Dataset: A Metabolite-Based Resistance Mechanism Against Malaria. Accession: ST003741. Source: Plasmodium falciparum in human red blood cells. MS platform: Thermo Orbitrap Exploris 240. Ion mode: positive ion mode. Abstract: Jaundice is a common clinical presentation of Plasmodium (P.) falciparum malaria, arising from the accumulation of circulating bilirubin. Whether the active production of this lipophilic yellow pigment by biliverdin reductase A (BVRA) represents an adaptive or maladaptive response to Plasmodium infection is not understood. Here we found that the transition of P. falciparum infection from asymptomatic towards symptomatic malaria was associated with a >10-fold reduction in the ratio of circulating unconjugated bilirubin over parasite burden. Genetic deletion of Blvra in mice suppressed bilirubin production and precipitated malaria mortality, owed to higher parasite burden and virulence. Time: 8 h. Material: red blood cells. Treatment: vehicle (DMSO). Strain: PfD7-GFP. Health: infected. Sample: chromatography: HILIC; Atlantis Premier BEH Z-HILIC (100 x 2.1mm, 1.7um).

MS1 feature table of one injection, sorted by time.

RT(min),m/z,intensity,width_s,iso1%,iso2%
17.41,896.877,2.2e5,16,-,-
17.41,796.683,2.0e5,7,-,-
17.41,802.313,1.7e5,7,-,-
17.41,843.111,1.5e5,8,-,-
17.42,88.075,3.1e5,44,-,-
17.42,891.939,3.0e5,19,-,-
17.42,794.630,2.5e5,22,-,-
17.42,894.348,2.3e5,37,-,-
17.42,890.177,2.1e5,14,-,-
17.42,840.888,1.4e5,9,-,-
17.42,889.057,1.4e5,6,-,-
17.42,889.176,1.2e5,8,-,-
17.42,889.408,1.2e5,5,-,-
17.42,896.292,1.2e5,12,-,-
17.42,210.110,1.0e5,10,-,-
17.44,838.497,1.5e5,7,-,-
17.45,840.165,1.3e5,5,-,-
17.45,892.880,1.3e5,9,-,-
17.45,850.053,9.7e4,6,-,-
17.45,755.150,8.0e4,6,-,-
17.49,798.527,1.3e5,5,-,-
17.50,842.777,1.1e5,7,-,-
17.52,194.117,3.2e5,25,-,-
17.52,888.289,1.3e5,5,-,-
17.53,100.112,2.0e5,26,-,-
17.55,890.061,8.7e4,6,-,-
17.56,139.123,2.7e5,47,-,-
17.56,799.684,1.2e5,5,-,-
17.56,69.045,8.0e4,41,-,-
17.56,374.301,6.9e4,31,-,-
17.58,113.107,5.1e5,20,-,-
17.58,102.128,3.7e5,21,-,-
17.58,159.149,6.8e4,52,-,-
17.59,184.181,1.9e5,58,-,-
17.59,156.149,7.3e4,45,-,-
17.61,145.170,6.2e4,34,-,-
17.62,143.154,1.5e5,39,-,-
17.62,157.133,1.2e5,80,-,-
17.62,117.138,8.0e4,32,-,-
17.64,114.091,1.3e5,101,-,-
17.65,182.165,1.1e5,57,-,-
17.67,75.093,9.3e4,37,-,-
17.67,144.138,6.6e4,31,-,-
17.68,113.107,5.1e5,7,-,-
17.68,83.060,1.7e5,8,-,-
17.68,116.107,1.3e5,47,-,-
17.75,132.102,2.2e5,11,8,-
17.76,113.107,4.8e5,27,-,-
17.76,102.128,3.9e5,30,-,-
17.76,167.154,2.5e5,31,13,-
17.82,74.097,5.0e5,4,-,-
17.87,115.123,5.1e5,20,-,-
17.90,194.117,2.1e5,11,-,-
18.21,74.097,2.4e5,4,-,-
18.21,194.117,1.7e5,20,-,-
18.30,115.123,3.3e5,31,-,-
18.30,102.127,3.1e5,8,-,-
18.32,111.091,5.1e5,12,-,-
18.41,111.091,4.6e5,10,-,-
18.57,102.127,3.2e5,40,-,-
18.72,74.098,7.5e4,17,-,-
18.96,60.044,3.4e5,30,-,-
19.04,194.117,1.5e5,16,-,-
19.18,111.091,3.4e5,20,-,-
19.21,60.044,4.2e5,20,-,-
19.24,194.117,1.5e5,10,-,-
19.27,239.149,4.1e5,79,-,-
19.35,194.117,1.5e5,19,-,-
